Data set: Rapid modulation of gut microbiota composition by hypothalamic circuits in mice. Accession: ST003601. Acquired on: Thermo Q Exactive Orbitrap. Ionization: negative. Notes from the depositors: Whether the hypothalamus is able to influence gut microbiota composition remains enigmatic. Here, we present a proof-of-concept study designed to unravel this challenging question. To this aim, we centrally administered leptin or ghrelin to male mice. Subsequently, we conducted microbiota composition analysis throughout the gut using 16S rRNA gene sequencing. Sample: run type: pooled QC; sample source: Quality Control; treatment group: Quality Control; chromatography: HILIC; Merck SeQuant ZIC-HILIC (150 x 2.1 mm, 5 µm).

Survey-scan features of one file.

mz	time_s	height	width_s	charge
182.9972	1387	9.4e4	29	-
292.9866	1387	5.6e4	161	-
447.2750	1387	5.1e4	22	-
265.9504	1387	4.6e4	206	-
296.9815	1387	4.4e4	45	-
192.0343	1387	4.0e4	45	-
146.0834	1387	3.6e4	19	-
297.1134	1387	3.3e4	51	-
115.0161	1390	6.9e4	51	-
88.0045	1390	5.7e4	119	-
201.0389	1390	5.0e4	77	-
236.0052	1390	4.0e4	22	-
90.9114	1390	3.0e4	32	-
103.0410	1393	1.4e5	645	-
90.9815	1396	3.9e5	29	-
68.9958	1396	3.2e5	38	-
146.9731	1396	6.2e4	113	-
144.0466	1396	5.4e4	215	-
401.8987	1396	4.0e4	19	-
73.0296	1396	3.3e4	45	-
91.9908	1399	7.0e4	32	-
144.9246	1399	4.3e4	109	-
172.0989	1399	4.3e4	71	-
119.0362	1399	4.0e4	58	-
154.9972	1399	3.6e4	19	-
376.2786	1399	3.6e4	32	-
210.9321	1399	3.5e4	16	-
198.0893	1399	3.2e4	19	-
112.0417	1403	6.1e4	113	-
142.9973	1403	3.7e4	51	-
145.0883	1403	3.7e4	67	-
332.8951	1403	3.3e4	32	-
90.9739	1403	3.3e4	29	-
127.9406	1403	3.3e4	51	-
333.9382	1403	2.9e4	32	-
187.8728	1406	7.4e4	51	-
146.9731	1406	7.2e4	109	-
118.0241	1406	5.1e4	74	-
207.8375	1406	3.5e4	19	-
87.0094	1409	4.1e5	927	-
